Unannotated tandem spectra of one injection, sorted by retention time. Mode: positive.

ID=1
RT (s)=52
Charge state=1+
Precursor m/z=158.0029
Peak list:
(55.936 : 7)
(56.966 : 1)
(58.954 : 5)
(78.998 : 5)
(90.949 : 2)
(97.008 : 37)
(99.980 : 2)
(102.092 : 2)
(106.993 : 26)
(111.969 : 1)
(115.965 : 2)
(117.960 : 2)
(117.991 : 33)
(125.003 : 100)
(125.962 : 2)
(128.951 : 4)
(133.975 : 2)
(135.946 : 3)
(135.971 : 2)
(136.002 : 47)
(146.962 : 6)
(153.956 : 4)

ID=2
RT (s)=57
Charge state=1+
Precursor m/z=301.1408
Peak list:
(85.029 : 2)
(127.039 : 1)
(164.921 : 100)
(181.096 : 2)
(198.975 : 1)
(208.956 : 1)
(232.909 : 12)
(236.949 : 3)
(250.916 : 1)
(254.962 : 1)
(258.965 : 1)
(259.965 : 2)
(260.963 : 3)
(278.967 : 1)
(296.975 : 4)
(301.141 : 24)

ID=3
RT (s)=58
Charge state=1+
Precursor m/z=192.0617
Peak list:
(68.983 : 1)
(82.015 : 2)
(86.993 : 4)
(100.025 : 15)
(101.026 : 1)
(105.004 : 8)
(110.009 : 6)
(118.036 : 8)
(123.014 : 2)
(128.020 : 100)
(129.021 : 9)
(146.030 : 33)
(147.031 : 3)
(151.036 : 2)

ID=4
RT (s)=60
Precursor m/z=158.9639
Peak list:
(58.954 : 5)
(61.012 : 2)
(69.035 : 2)
(80.949 : 2)
(84.045 : 3)
(90.978 : 100)
(97.008 : 10)
(97.029 : 3)
(98.061 : 3)
(99.981 : 2)
(100.076 : 3)
(101.072 : 3)
(106.993 : 7)
(110.061 : 2)
(113.043 : 2)
(113.964 : 2)
(117.991 : 39)
(118.992 : 3)
(125.003 : 27)
(131.975 : 2)
(136.001 : 51)
(137.002 : 4)

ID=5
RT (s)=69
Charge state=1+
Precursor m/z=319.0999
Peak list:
(58.066 : 2)
(70.066 : 1)
(72.082 : 2)
(74.061 : 2)
(83.050 : 3)
(84.045 : 2)
(84.082 : 1)
(85.029 : 2)
(86.097 : 2)
(98.061 : 2)
(111.045 : 2)
(126.056 : 2)
(128.071 : 3)
(130.087 : 1)
(144.066 : 1)
(187.059 : 2)
(245.113 : 2)
(287.074 : 2)
(301.088 : 1)
(301.118 : 2)
(301.147 : 2)
(319.100 : 100)

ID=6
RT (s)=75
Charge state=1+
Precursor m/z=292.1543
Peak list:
(58.066 : 3)
(60.045 : 3)
(71.050 : 3)
(74.061 : 4)
(83.050 : 4)
(84.045 : 4)
(85.029 : 7)
(87.045 : 4)
(88.077 : 3)
(97.029 : 3)
(98.061 : 3)
(99.045 : 5)
(111.045 : 3)
(113.060 : 3)
(116.071 : 4)
(126.056 : 3)
(127.040 : 3)
(130.087 : 5)
(249.124 : 6)
(275.103 : 3)
(275.140 : 4)
(292.156 : 100)

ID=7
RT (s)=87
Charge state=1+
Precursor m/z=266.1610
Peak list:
(57.035 : 8)
(58.067 : 1)
(59.050 : 1)
(60.082 : 2)
(73.030 : 12)
(75.045 : 3)
(86.097 : 1)
(101.061 : 3)
(103.040 : 18)
(104.043 : 1)
(104.108 : 3)
(111.045 : 1)
(126.055 : 1)
(127.040 : 1)
(147.066 : 2)
(175.062 : 2)
(247.110 : 2)
(248.092 : 1)
(249.030 : 1)
(249.091 : 1)
(249.125 : 2)
(266.161 : 100)

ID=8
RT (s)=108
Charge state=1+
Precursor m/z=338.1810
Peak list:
(58.066 : 23)
(74.061 : 28)
(83.050 : 10)
(84.045 : 15)
(85.030 : 12)
(86.061 : 9)
(87.045 : 15)
(88.077 : 29)
(98.061 : 17)
(102.056 : 12)
(111.045 : 10)
(112.077 : 10)
(116.071 : 11)
(118.087 : 22)
(130.087 : 14)
(132.102 : 18)
(142.087 : 13)
(144.103 : 12)
(160.098 : 100)
(174.113 : 30)
(306.157 : 24)
(320.171 : 18)

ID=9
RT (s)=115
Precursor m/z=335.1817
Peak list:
(58.066 : 22)
(60.046 : 17)
(74.061 : 16)
(83.050 : 22)
(84.046 : 22)
(85.030 : 22)
(98.061 : 21)
(99.045 : 15)
(110.061 : 25)
(111.045 : 22)
(126.056 : 27)
(128.072 : 22)
(135.045 : 20)
(138.056 : 32)
(152.071 : 16)
(160.098 : 32)
(162.113 : 21)
(168.066 : 15)
(194.082 : 16)
(195.066 : 15)
(303.156 : 18)
(335.182 : 100)

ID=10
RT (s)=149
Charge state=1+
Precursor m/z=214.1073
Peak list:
(72.082 : 10)
(74.025 : 10)
(80.051 : 9)
(81.071 : 10)
(84.045 : 15)
(86.097 : 11)
(93.011 : 20)
(95.086 : 14)
(111.045 : 11)
(114.056 : 14)
(122.097 : 34)
(123.081 : 100)
(126.056 : 18)
(128.071 : 10)
(149.941 : 30)
(150.092 : 12)
(154.087 : 14)
(168.102 : 53)
(182.118 : 10)
(196.097 : 15)
(196.133 : 12)
(214.107 : 57)

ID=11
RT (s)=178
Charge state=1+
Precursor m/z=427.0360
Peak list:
(138.055 : 3)
(140.071 : 3)
(197.057 : 3)
(212.056 : 4)
(213.088 : 4)
(223.108 : 3)
(239.103 : 3)
(241.119 : 3)
(244.081 : 4)
(251.104 : 3)
(253.119 : 3)
(257.078 : 3)
(269.114 : 57)
(270.117 : 5)
(271.129 : 28)
(283.130 : 3)
(285.108 : 5)
(299.124 : 8)
(300.131 : 3)
(391.107 : 3)
(409.119 : 4)
(427.037 : 100)

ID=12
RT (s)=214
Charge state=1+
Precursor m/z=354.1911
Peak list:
(70.066 : 7)
(110.061 : 6)
(124.076 : 8)
(152.071 : 6)
(173.096 : 6)
(189.091 : 7)
(203.106 : 6)
(290.104 : 9)
(292.120 : 6)
(307.128 : 6)
(308.114 : 8)
(309.144 : 7)
(318.135 : 6)
(321.109 : 7)
(335.124 : 16)
(335.163 : 7)
(336.110 : 16)
(336.147 : 9)
(336.214 : 10)
(337.099 : 7)
(337.139 : 19)
(354.192 : 100)

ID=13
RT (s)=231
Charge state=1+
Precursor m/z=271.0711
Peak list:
(83.050 : 1)
(86.097 : 1)
(95.050 : 1)
(102.056 : 1)
(105.071 : 1)
(107.086 : 1)
(109.066 : 1)
(119.086 : 1)
(124.076 : 1)
(130.087 : 2)
(135.081 : 1)
(137.060 : 1)
(137.097 : 1)
(179.071 : 1)
(196.134 : 2)
(210.149 : 2)
(211.112 : 1)
(225.159 : 2)
(252.121 : 1)
(252.160 : 1)
(253.061 : 2)
(271.072 : 100)

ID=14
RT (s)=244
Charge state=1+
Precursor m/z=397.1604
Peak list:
(70.066 : 30)
(83.050 : 33)
(95.050 : 28)
(109.066 : 27)
(173.096 : 28)
(189.092 : 26)
(201.091 : 28)
(227.107 : 27)
(231.100 : 26)
(273.112 : 26)
(315.125 : 27)
(319.126 : 30)
(320.115 : 27)
(333.099 : 29)
(333.138 : 30)
(334.131 : 29)
(361.132 : 34)
(362.126 : 33)
(365.135 : 47)
(379.151 : 85)
(380.133 : 60)
(397.160 : 100)

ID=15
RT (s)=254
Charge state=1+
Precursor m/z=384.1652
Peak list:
(83.050 : 71)
(95.050 : 67)
(99.045 : 79)
(109.066 : 62)
(111.045 : 65)
(169.050 : 68)
(173.097 : 69)
(175.076 : 67)
(187.112 : 64)
(189.092 : 76)
(201.091 : 61)
(217.086 : 64)
(231.101 : 71)
(303.124 : 69)
(306.099 : 65)
(320.115 : 78)
(338.125 : 66)
(349.130 : 99)
(365.132 : 66)
(366.120 : 91)
(366.156 : 76)
(367.147 : 100)

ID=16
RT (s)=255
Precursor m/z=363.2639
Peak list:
(70.066 : 3)
(83.050 : 3)
(93.071 : 2)
(95.050 : 3)
(95.086 : 3)
(105.071 : 6)
(109.066 : 2)
(119.086 : 3)
(121.066 : 2)
(145.101 : 2)
(195.078 : 3)
(264.198 : 2)
(286.110 : 2)
(303.134 : 3)
(317.148 : 3)
(318.138 : 2)
(319.204 : 5)
(331.131 : 5)
(345.145 : 6)
(346.134 : 5)
(346.168 : 2)
(363.267 : 100)

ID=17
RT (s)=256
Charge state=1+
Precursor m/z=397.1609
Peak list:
(83.050 : 33)
(124.077 : 35)
(159.081 : 32)
(201.091 : 33)
(213.092 : 37)
(215.106 : 37)
(227.107 : 34)
(273.114 : 35)
(274.109 : 35)
(315.125 : 37)
(319.126 : 43)
(320.116 : 41)
(333.136 : 40)
(334.131 : 37)
(347.122 : 36)
(351.153 : 34)
(361.131 : 38)
(362.123 : 34)
(365.135 : 62)
(379.150 : 76)
(380.133 : 69)
(397.160 : 100)

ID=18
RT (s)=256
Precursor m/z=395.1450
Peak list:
(83.050 : 34)
(86.097 : 31)
(109.066 : 30)
(124.076 : 34)
(136.076 : 33)
(227.107 : 34)
(243.101 : 33)
(271.098 : 30)
(285.115 : 30)
(289.111 : 31)
(298.202 : 34)
(317.109 : 31)
(331.121 : 36)
(349.136 : 45)
(359.115 : 32)
(363.118 : 48)
(363.157 : 37)
(377.132 : 84)
(377.172 : 50)
(378.120 : 46)
(378.158 : 43)
(395.143 : 100)

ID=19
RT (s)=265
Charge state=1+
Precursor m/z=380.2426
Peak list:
(86.097 : 9)
(120.082 : 5)
(136.076 : 5)
(159.081 : 5)
(179.070 : 5)
(185.096 : 6)
(187.076 : 5)
(189.091 : 5)
(196.098 : 5)
(201.091 : 5)
(213.092 : 5)
(215.107 : 5)
(229.086 : 5)
(274.109 : 5)
(317.142 : 5)
(331.129 : 5)
(335.117 : 5)
(349.140 : 9)
(362.164 : 6)
(363.113 : 6)
(363.154 : 13)
(380.248 : 100)

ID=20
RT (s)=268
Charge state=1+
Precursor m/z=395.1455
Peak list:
(72.082 : 82)
(86.097 : 60)
(120.081 : 88)
(136.076 : 55)
(173.096 : 45)
(201.092 : 46)
(215.107 : 46)
(227.107 : 52)
(243.101 : 52)
(285.114 : 48)
(303.128 : 46)
(317.108 : 50)
(331.121 : 67)
(349.135 : 59)
(359.112 : 50)
(363.117 : 60)
(363.156 : 59)
(377.130 : 100)
(377.171 : 71)
(378.119 : 61)
(378.158 : 79)
(395.142 : 86)

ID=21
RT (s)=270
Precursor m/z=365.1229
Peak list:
(100.077 : 37)
(109.066 : 39)
(111.045 : 37)
(124.076 : 37)
(141.091 : 43)
(171.117 : 42)
(173.097 : 39)
(185.096 : 40)
(203.107 : 36)
(213.091 : 41)
(215.107 : 42)
(273.116 : 38)
(288.124 : 71)
(301.112 : 41)
(305.149 : 42)
(316.118 : 52)
(319.123 : 45)
(333.108 : 48)
(333.145 : 100)
(347.121 : 70)
(347.159 : 90)
(348.146 : 67)

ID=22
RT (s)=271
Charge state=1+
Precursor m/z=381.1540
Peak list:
(83.050 : 36)
(86.097 : 44)
(109.065 : 35)
(111.045 : 38)
(124.076 : 39)
(159.081 : 36)
(173.097 : 39)
(185.096 : 36)
(201.092 : 40)
(215.107 : 45)
(229.122 : 37)
(243.100 : 35)
(257.118 : 36)
(289.116 : 50)
(304.120 : 43)
(331.128 : 36)
(332.114 : 35)
(345.138 : 37)
(349.140 : 100)
(363.114 : 43)
(363.153 : 91)
(364.139 : 72)

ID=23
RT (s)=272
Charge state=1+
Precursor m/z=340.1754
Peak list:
(80.050 : 30)
(88.040 : 56)
(95.086 : 25)
(96.082 : 11)
(114.092 : 13)
(119.086 : 10)
(140.071 : 20)
(161.096 : 13)
(166.087 : 16)
(175.112 : 11)
(202.123 : 17)
(203.107 : 14)
(205.123 : 10)
(208.119 : 13)
(209.165 : 13)
(220.134 : 11)
(262.145 : 15)
(280.155 : 74)
(294.171 : 18)
(322.130 : 11)
(322.250 : 11)
(340.174 : 100)

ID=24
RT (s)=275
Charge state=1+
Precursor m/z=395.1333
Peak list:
(83.050 : 58)
(95.050 : 50)
(109.066 : 48)
(120.081 : 81)
(180.102 : 55)
(201.092 : 50)
(215.106 : 59)
(227.107 : 52)
(229.086 : 50)
(243.102 : 59)
(285.114 : 54)
(289.111 : 52)
(317.105 : 57)
(331.121 : 73)
(335.120 : 57)
(349.131 : 64)
(359.110 : 50)
(363.117 : 65)
(363.156 : 69)
(377.130 : 100)
(377.169 : 84)
(378.160 : 61)

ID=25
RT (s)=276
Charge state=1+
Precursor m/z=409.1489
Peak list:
(69.035 : 33)
(83.050 : 38)
(86.097 : 50)
(109.066 : 39)
(120.081 : 53)
(136.076 : 45)
(201.092 : 35)
(215.107 : 42)
(239.108 : 33)
(285.114 : 37)
(299.129 : 35)
(331.125 : 49)
(332.115 : 38)
(345.137 : 42)
(349.138 : 47)
(359.122 : 33)
(363.151 : 43)
(373.130 : 39)
(377.134 : 80)
(378.116 : 33)
(391.146 : 100)
(392.130 : 60)

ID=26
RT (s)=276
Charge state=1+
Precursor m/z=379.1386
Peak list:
(83.050 : 33)
(86.097 : 33)
(101.061 : 55)
(136.076 : 33)
(157.102 : 34)
(185.097 : 33)
(199.112 : 33)
(213.092 : 38)
(227.107 : 42)
(255.101 : 34)
(269.119 : 34)
(273.115 : 38)
(301.113 : 36)
(315.126 : 42)
(319.125 : 46)
(333.139 : 47)
(347.124 : 100)
(347.161 : 35)
(361.136 : 76)
(361.176 : 50)
(362.125 : 37)
(362.162 : 37)

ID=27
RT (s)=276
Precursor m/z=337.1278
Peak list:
(124.076 : 47)
(150.078 : 61)
(157.102 : 47)
(173.096 : 50)
(189.091 : 46)
(203.107 : 57)
(231.100 : 58)
(232.097 : 53)
(246.113 : 68)
(260.091 : 52)
(273.115 : 57)
(274.109 : 48)
(277.117 : 55)
(291.128 : 56)
(292.120 : 54)
(305.114 : 100)
(305.151 : 75)
(318.205 : 60)
(319.126 : 99)
(319.165 : 54)
(320.115 : 90)
(320.151 : 74)

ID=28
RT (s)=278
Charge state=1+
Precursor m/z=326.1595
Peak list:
(89.061 : 42)
(95.086 : 29)
(119.086 : 32)
(124.076 : 29)
(133.102 : 31)
(161.097 : 31)
(173.097 : 31)
(175.112 : 36)
(177.091 : 34)
(191.107 : 29)
(203.107 : 46)
(220.097 : 31)
(248.093 : 39)
(262.109 : 29)
(266.104 : 28)
(276.088 : 31)
(280.120 : 35)
(280.155 : 29)
(294.098 : 38)
(308.114 : 69)
(308.150 : 41)
(326.164 : 100)

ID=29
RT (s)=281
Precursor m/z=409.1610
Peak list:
(72.082 : 38)
(83.050 : 41)
(86.097 : 55)
(109.065 : 33)
(120.081 : 96)
(136.076 : 41)
(180.102 : 44)
(185.096 : 34)
(213.091 : 41)
(243.102 : 33)
(257.117 : 33)
(299.129 : 33)
(327.124 : 34)
(331.123 : 43)
(332.115 : 47)
(345.137 : 43)
(349.137 : 38)
(363.149 : 39)
(377.132 : 56)
(391.144 : 86)
(392.129 : 46)
(409.157 : 100)

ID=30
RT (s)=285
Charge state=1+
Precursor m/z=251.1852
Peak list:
(57.035 : 6)
(59.050 : 100)
(60.054 : 3)
(107.086 : 1)
(117.092 : 17)
(119.086 : 2)
(122.061 : 3)
(163.076 : 2)
(175.134 : 2)
(177.091 : 2)
(191.069 : 2)
(192.102 : 2)
(205.085 : 2)
(205.122 : 2)
(206.118 : 4)
(218.118 : 1)
(219.114 : 2)
(220.061 : 2)
(220.097 : 2)
(233.092 : 2)
(234.077 : 6)
(234.112 : 4)

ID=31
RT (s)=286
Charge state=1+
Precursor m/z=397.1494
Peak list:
(109.066 : 72)
(157.101 : 57)
(173.096 : 59)
(201.091 : 61)
(203.107 : 57)
(213.092 : 58)
(215.107 : 58)
(217.087 : 61)
(227.107 : 61)
(229.087 : 56)
(231.101 : 60)
(259.098 : 65)
(273.113 : 70)
(301.109 : 64)
(315.124 : 76)
(319.123 : 72)
(320.115 : 58)
(333.136 : 73)
(361.131 : 70)
(365.134 : 81)
(379.143 : 100)
(380.131 : 81)

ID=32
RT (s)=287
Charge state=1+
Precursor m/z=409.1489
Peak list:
(83.050 : 45)
(86.097 : 79)
(99.045 : 43)
(109.066 : 50)
(115.076 : 50)
(120.082 : 50)
(136.076 : 45)
(215.107 : 44)
(243.101 : 45)
(257.117 : 44)
(285.115 : 49)
(299.130 : 47)
(327.125 : 43)
(331.124 : 62)
(332.116 : 42)
(345.137 : 56)
(349.137 : 49)
(363.149 : 50)
(373.129 : 46)
(377.133 : 69)
(391.144 : 100)
(392.130 : 59)

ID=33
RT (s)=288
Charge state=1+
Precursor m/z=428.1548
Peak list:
(83.050 : 67)
(86.097 : 59)
(95.050 : 64)
(99.045 : 62)
(109.066 : 61)
(111.045 : 57)
(125.060 : 55)
(167.071 : 56)
(177.091 : 55)
(215.108 : 56)
(217.086 : 54)
(231.101 : 57)
(243.103 : 58)
(273.113 : 56)
(287.129 : 60)
(333.098 : 57)
(347.114 : 68)
(365.124 : 73)
(375.148 : 67)
(393.118 : 100)
(393.157 : 74)
(410.135 : 65)

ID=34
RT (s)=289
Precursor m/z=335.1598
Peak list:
(105.071 : 11)
(109.066 : 12)
(120.081 : 15)
(143.086 : 11)
(157.102 : 13)
(163.076 : 11)
(180.102 : 12)
(215.106 : 11)
(216.102 : 11)
(229.086 : 12)
(229.122 : 12)
(233.130 : 32)
(275.138 : 17)
(276.125 : 11)
(289.112 : 11)
(293.150 : 17)
(303.097 : 12)
(303.135 : 30)
(317.146 : 22)
(318.099 : 11)
(318.136 : 20)
(335.160 : 100)

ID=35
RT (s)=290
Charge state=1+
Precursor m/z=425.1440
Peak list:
(83.050 : 77)
(109.066 : 75)
(120.082 : 74)
(201.092 : 76)
(213.092 : 68)
(215.107 : 69)
(217.086 : 67)
(227.107 : 90)
(243.102 : 66)
(245.116 : 62)
(255.102 : 66)
(269.118 : 76)
(273.114 : 84)
(283.098 : 67)
(301.109 : 82)
(315.125 : 62)
(347.117 : 74)
(361.129 : 82)
(379.143 : 65)
(393.123 : 73)
(407.131 : 100)
(407.188 : 73)

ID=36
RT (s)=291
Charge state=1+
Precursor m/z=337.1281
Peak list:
(120.081 : 55)
(124.076 : 46)
(159.117 : 45)
(161.097 : 46)
(173.097 : 56)
(185.097 : 50)
(187.112 : 48)
(189.091 : 53)
(203.106 : 49)
(231.100 : 65)
(232.097 : 44)
(245.119 : 46)
(273.114 : 57)
(277.116 : 56)
(291.127 : 61)
(292.121 : 44)
(305.114 : 100)
(305.151 : 60)
(319.125 : 77)
(319.162 : 48)
(320.115 : 65)
(320.152 : 63)

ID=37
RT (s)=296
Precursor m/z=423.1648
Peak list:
(72.082 : 43)
(83.050 : 41)
(86.097 : 34)
(95.050 : 37)
(109.066 : 39)
(116.071 : 35)
(120.082 : 100)
(121.066 : 36)
(144.066 : 45)
(173.096 : 37)
(176.092 : 52)
(213.091 : 37)
(239.108 : 38)
(285.114 : 36)
(299.129 : 39)
(327.125 : 34)
(345.139 : 39)
(359.156 : 38)
(387.148 : 35)
(391.150 : 64)
(405.165 : 79)
(406.149 : 46)

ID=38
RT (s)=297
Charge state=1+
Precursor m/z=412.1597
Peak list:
(95.050 : 94)
(109.065 : 84)
(173.096 : 79)
(189.091 : 74)
(201.092 : 72)
(213.092 : 79)
(215.107 : 76)
(227.108 : 79)
(243.102 : 78)
(245.118 : 73)
(271.097 : 78)
(317.103 : 80)
(331.118 : 84)
(334.130 : 73)
(335.115 : 77)
(349.130 : 100)
(362.124 : 72)
(377.118 : 98)
(380.133 : 82)
(394.149 : 96)
(395.130 : 92)
(412.159 : 80)

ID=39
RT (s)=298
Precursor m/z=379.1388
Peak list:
(173.096 : 42)
(182.082 : 35)
(196.061 : 38)
(213.092 : 33)
(227.107 : 40)
(241.122 : 32)
(255.101 : 33)
(273.116 : 35)
(274.109 : 47)
(287.132 : 38)
(288.124 : 37)
(301.111 : 40)
(315.127 : 48)
(316.119 : 95)
(319.125 : 39)
(329.150 : 41)
(333.136 : 48)
(347.123 : 75)
(347.161 : 100)
(361.134 : 74)
(361.174 : 54)
(362.126 : 36)

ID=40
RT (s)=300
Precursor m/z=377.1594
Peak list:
(70.066 : 59)
(72.082 : 45)
(83.050 : 45)
(86.097 : 61)
(95.050 : 44)
(107.086 : 63)
(109.066 : 49)
(135.081 : 45)
(206.118 : 80)
(211.113 : 45)
(215.106 : 40)
(227.107 : 41)
(253.125 : 40)
(285.115 : 40)
(313.147 : 45)
(317.107 : 39)
(317.147 : 47)
(331.157 : 46)
(345.145 : 100)
(359.121 : 63)
(359.157 : 74)
(360.147 : 52)

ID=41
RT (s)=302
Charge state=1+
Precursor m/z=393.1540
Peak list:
(83.050 : 40)
(107.086 : 40)
(109.066 : 40)
(119.086 : 45)
(159.081 : 41)
(173.096 : 39)
(185.097 : 46)
(201.091 : 44)
(211.113 : 41)
(213.092 : 42)
(215.107 : 42)
(227.108 : 47)
(241.123 : 42)
(255.101 : 40)
(269.118 : 54)
(315.127 : 56)
(329.141 : 54)
(333.140 : 56)
(347.153 : 52)
(361.139 : 76)
(375.149 : 100)
(376.139 : 62)

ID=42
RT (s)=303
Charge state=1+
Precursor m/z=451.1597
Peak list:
(83.050 : 65)
(93.071 : 49)
(95.050 : 71)
(99.045 : 51)
(109.066 : 64)
(111.045 : 65)
(121.065 : 51)
(123.081 : 52)
(124.076 : 49)
(125.060 : 50)
(137.060 : 54)
(159.081 : 50)
(227.108 : 63)
(239.108 : 56)
(373.131 : 69)
(387.146 : 74)
(391.146 : 60)
(405.158 : 50)
(419.136 : 53)
(433.152 : 100)
(434.197 : 94)
(451.162 : 86)

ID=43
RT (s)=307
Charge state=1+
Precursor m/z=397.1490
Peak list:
(83.050 : 64)
(95.050 : 61)
(109.066 : 71)
(159.081 : 67)
(201.091 : 66)
(213.092 : 71)
(217.086 : 60)
(227.107 : 77)
(231.102 : 72)
(245.117 : 69)
(255.102 : 60)
(259.096 : 60)
(273.113 : 91)
(287.129 : 63)
(301.108 : 74)
(319.121 : 81)
(333.134 : 78)
(351.148 : 62)
(361.129 : 78)
(365.133 : 69)
(379.143 : 100)
(380.132 : 67)

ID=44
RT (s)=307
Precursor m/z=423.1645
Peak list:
(83.050 : 45)
(86.097 : 85)
(105.071 : 40)
(109.066 : 43)
(120.081 : 64)
(173.096 : 38)
(213.092 : 38)
(215.107 : 41)
(243.101 : 39)
(257.117 : 43)
(285.113 : 41)
(299.129 : 49)
(345.139 : 49)
(346.131 : 37)
(359.153 : 43)
(363.152 : 39)
(387.145 : 39)
(391.150 : 65)
(392.134 : 38)
(405.161 : 79)
(406.149 : 46)
(423.170 : 100)

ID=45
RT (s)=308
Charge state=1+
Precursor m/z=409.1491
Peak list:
(83.050 : 60)
(173.097 : 52)
(185.097 : 45)
(201.091 : 58)
(215.107 : 47)
(239.108 : 50)
(243.102 : 66)
(257.118 : 54)
(271.098 : 46)
(285.113 : 59)
(299.129 : 45)
(303.126 : 46)
(313.108 : 46)
(331.121 : 64)
(345.135 : 66)
(349.133 : 52)
(363.148 : 48)
(373.126 : 51)
(377.130 : 64)
(391.140 : 89)
(392.129 : 57)
(409.155 : 100)

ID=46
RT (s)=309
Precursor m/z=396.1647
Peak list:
(83.050 : 68)
(109.066 : 65)
(173.097 : 68)
(189.091 : 80)
(199.112 : 64)
(201.091 : 65)
(203.107 : 71)
(213.092 : 74)
(215.107 : 79)
(227.107 : 79)
(229.122 : 71)
(231.102 : 73)
(245.118 : 65)
(273.113 : 88)
(287.129 : 66)
(301.108 : 69)
(319.120 : 65)
(333.134 : 98)
(361.129 : 85)
(378.157 : 96)
(379.138 : 90)
(396.160 : 100)

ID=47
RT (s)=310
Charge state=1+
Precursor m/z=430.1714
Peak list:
(83.050 : 69)
(86.097 : 69)
(95.050 : 72)
(107.086 : 52)
(109.066 : 79)
(111.045 : 53)
(119.086 : 50)
(121.065 : 59)
(125.060 : 55)
(135.081 : 57)
(153.055 : 50)
(163.076 : 52)
(167.071 : 50)
(175.075 : 53)
(177.091 : 55)
(203.107 : 51)
(217.086 : 51)
(317.103 : 63)
(335.112 : 70)
(349.129 : 71)
(367.139 : 62)
(395.130 : 100)

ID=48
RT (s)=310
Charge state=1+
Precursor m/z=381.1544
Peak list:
(105.071 : 100)
(119.086 : 68)
(157.102 : 42)
(159.081 : 41)
(173.097 : 41)
(187.112 : 39)
(201.092 : 43)
(215.107 : 48)
(229.123 : 45)
(243.101 : 46)
(257.117 : 51)
(271.134 : 42)
(275.129 : 39)
(285.113 : 41)
(303.126 : 47)
(317.140 : 51)
(331.124 : 39)
(335.152 : 41)
(345.135 : 48)
(349.140 : 81)
(363.148 : 81)
(364.139 : 58)

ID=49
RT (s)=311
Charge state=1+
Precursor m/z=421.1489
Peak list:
(69.035 : 38)
(70.066 : 40)
(83.050 : 45)
(86.097 : 71)
(95.050 : 46)
(99.045 : 37)
(119.086 : 40)
(120.081 : 100)
(121.065 : 39)
(153.055 : 37)
(201.092 : 37)
(241.124 : 37)
(255.103 : 37)
(269.119 : 37)
(297.114 : 43)
(315.126 : 41)
(329.144 : 38)
(357.134 : 41)
(375.145 : 45)
(389.127 : 43)
(389.179 : 38)
(403.138 : 52)

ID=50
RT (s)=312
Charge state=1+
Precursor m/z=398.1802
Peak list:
(95.050 : 52)
(99.045 : 49)
(109.065 : 50)
(159.081 : 49)
(173.097 : 57)
(189.091 : 54)
(201.092 : 61)
(213.092 : 49)
(215.107 : 59)
(217.086 : 49)
(229.123 : 49)
(231.102 : 64)
(257.118 : 61)
(259.097 : 48)
(273.113 : 55)
(275.128 : 47)
(303.124 : 53)
(317.139 : 67)
(335.150 : 54)
(363.145 : 100)
(381.158 : 71)
(398.180 : 75)

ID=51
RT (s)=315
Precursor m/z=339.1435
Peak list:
(95.086 : 82)
(109.066 : 50)
(119.086 : 61)
(121.065 : 47)
(133.102 : 54)
(145.102 : 50)
(159.081 : 48)
(161.096 : 58)
(173.097 : 63)
(175.112 : 93)
(201.092 : 51)
(203.107 : 86)
(215.107 : 55)
(233.117 : 49)
(262.109 : 57)
(275.129 : 50)
(280.119 : 51)
(294.171 : 100)
(307.129 : 51)
(308.114 : 54)
(321.137 : 58)
(322.131 : 70)

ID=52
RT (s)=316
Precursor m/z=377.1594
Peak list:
(83.050 : 46)
(95.050 : 48)
(97.066 : 47)
(107.086 : 51)
(109.066 : 54)
(135.081 : 64)
(157.102 : 46)
(173.096 : 48)
(201.091 : 50)
(211.113 : 60)
(215.107 : 56)
(227.107 : 48)
(271.135 : 46)
(299.131 : 48)
(313.144 : 64)
(317.145 : 50)
(331.120 : 46)
(331.157 : 73)
(332.152 : 47)
(345.145 : 92)
(359.154 : 100)
(360.146 : 72)

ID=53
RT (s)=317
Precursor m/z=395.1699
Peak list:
(95.050 : 68)
(109.065 : 72)
(119.086 : 70)
(135.081 : 77)
(159.081 : 69)
(173.097 : 69)
(189.091 : 74)
(201.092 : 83)
(215.107 : 100)
(227.108 : 73)
(229.123 : 68)
(243.102 : 84)
(257.117 : 72)
(271.098 : 89)
(289.109 : 68)
(303.125 : 69)
(331.155 : 73)
(359.151 : 72)
(363.155 : 70)
(364.140 : 68)
(377.169 : 96)
(378.159 : 85)

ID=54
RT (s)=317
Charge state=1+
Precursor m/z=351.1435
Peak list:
(157.102 : 50)
(173.097 : 52)
(185.097 : 60)
(189.091 : 50)
(199.112 : 54)
(203.107 : 59)
(213.092 : 54)
(217.122 : 52)
(227.107 : 59)
(231.100 : 50)
(245.117 : 67)
(259.134 : 57)
(273.115 : 57)
(274.110 : 51)
(287.130 : 82)
(291.130 : 55)
(305.141 : 60)
(306.137 : 51)
(319.129 : 100)
(320.115 : 57)
(333.138 : 91)
(334.131 : 73)

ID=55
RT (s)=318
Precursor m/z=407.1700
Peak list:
(83.050 : 56)
(93.071 : 63)
(95.050 : 55)
(107.086 : 55)
(109.066 : 66)
(120.082 : 61)
(135.081 : 74)
(173.097 : 54)
(201.092 : 55)
(201.125 : 73)
(227.107 : 68)
(241.123 : 56)
(255.102 : 55)
(269.117 : 56)
(283.132 : 59)
(315.126 : 55)
(329.139 : 64)
(343.159 : 55)
(375.157 : 89)
(389.117 : 55)
(389.169 : 100)
(390.158 : 83)

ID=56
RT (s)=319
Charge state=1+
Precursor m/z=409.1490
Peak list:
(109.065 : 68)
(119.086 : 63)
(175.008 : 65)
(199.112 : 65)
(201.092 : 66)
(201.125 : 64)
(215.107 : 73)
(227.107 : 70)
(229.121 : 64)
(241.123 : 68)
(243.102 : 73)
(257.118 : 71)
(285.114 : 79)
(303.125 : 67)
(313.108 : 70)
(331.121 : 99)
(345.135 : 81)
(363.146 : 82)
(373.124 : 73)
(377.131 : 78)
(391.138 : 100)
(392.128 : 69)

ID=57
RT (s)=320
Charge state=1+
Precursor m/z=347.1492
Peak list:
(83.050 : 58)
(95.050 : 50)
(99.045 : 98)
(107.086 : 52)
(109.066 : 58)
(111.045 : 52)
(119.086 : 57)
(135.081 : 58)
(157.102 : 57)
(159.081 : 50)
(171.117 : 51)
(185.097 : 55)
(199.112 : 56)
(213.128 : 50)
(227.108 : 65)
(241.123 : 64)
(255.139 : 63)
(283.133 : 61)
(287.132 : 57)
(301.145 : 100)
(315.133 : 58)
(329.142 : 87)

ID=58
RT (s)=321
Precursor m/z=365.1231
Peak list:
(86.097 : 58)
(120.081 : 52)
(157.102 : 51)
(164.071 : 46)
(171.117 : 49)
(173.097 : 52)
(199.112 : 56)
(201.091 : 47)
(215.107 : 49)
(217.086 : 48)
(227.108 : 54)
(241.123 : 53)
(245.116 : 46)
(259.134 : 50)
(273.115 : 53)
(287.130 : 47)
(301.145 : 66)
(319.157 : 49)
(329.139 : 52)
(333.145 : 100)
(347.153 : 87)
(348.146 : 49)

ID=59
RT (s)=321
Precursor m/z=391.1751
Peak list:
(83.050 : 70)
(86.097 : 100)
(95.050 : 68)
(107.086 : 60)
(109.066 : 75)
(119.086 : 69)
(120.081 : 68)
(123.081 : 58)
(135.081 : 62)
(149.024 : 96)
(171.117 : 58)
(185.097 : 57)
(199.113 : 58)
(225.093 : 59)
(239.108 : 58)
(285.114 : 61)
(313.109 : 57)
(345.136 : 70)
(359.163 : 58)
(373.124 : 68)
(373.177 : 84)
(374.163 : 86)

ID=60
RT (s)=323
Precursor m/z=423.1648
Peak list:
(72.082 : 68)
(83.050 : 49)
(86.097 : 49)
(95.050 : 49)
(109.066 : 52)
(120.081 : 75)
(135.081 : 42)
(180.102 : 71)
(215.107 : 43)
(215.140 : 59)
(239.108 : 46)
(253.123 : 50)
(285.114 : 50)
(289.155 : 47)
(299.130 : 54)
(345.138 : 50)
(359.153 : 46)
(387.142 : 44)
(391.150 : 59)
(405.160 : 100)
(406.148 : 44)
(423.170 : 85)

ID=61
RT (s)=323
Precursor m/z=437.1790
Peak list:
(83.050 : 51)
(86.097 : 83)
(95.050 : 44)
(99.045 : 36)
(105.071 : 35)
(109.066 : 44)
(119.086 : 39)
(120.081 : 100)
(136.076 : 41)
(144.066 : 39)
(176.093 : 92)
(201.092 : 36)
(211.113 : 35)
(227.107 : 38)
(267.139 : 35)
(285.114 : 37)
(359.110 : 38)
(359.156 : 39)
(401.166 : 36)
(405.171 : 53)
(419.135 : 36)
(419.184 : 52)

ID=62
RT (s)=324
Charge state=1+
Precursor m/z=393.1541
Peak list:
(83.050 : 61)
(86.097 : 77)
(109.066 : 70)
(119.086 : 58)
(120.082 : 70)
(145.102 : 58)
(201.092 : 59)
(213.092 : 65)
(215.107 : 60)
(227.107 : 67)
(241.123 : 81)
(269.118 : 85)
(283.134 : 62)
(287.129 : 78)
(301.146 : 58)
(315.126 : 78)
(329.139 : 83)
(333.139 : 78)
(347.151 : 86)
(361.137 : 92)
(375.150 : 100)
(376.139 : 71)

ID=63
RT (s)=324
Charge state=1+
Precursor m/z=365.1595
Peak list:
(86.097 : 59)
(120.082 : 100)
(157.102 : 49)
(171.117 : 52)
(173.097 : 50)
(189.091 : 50)
(199.113 : 54)
(203.107 : 54)
(215.107 : 47)
(217.086 : 48)
(227.107 : 54)
(241.123 : 59)
(259.135 : 49)
(273.116 : 51)
(287.131 : 54)
(301.146 : 66)
(319.157 : 55)
(329.141 : 53)
(333.146 : 92)
(334.131 : 51)
(347.154 : 99)
(348.147 : 78)

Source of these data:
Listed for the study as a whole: Synechococcus, environmental samples
Instrument: Q Exactive
Method: Pos mode, MS2
Material: marine DOM
Study: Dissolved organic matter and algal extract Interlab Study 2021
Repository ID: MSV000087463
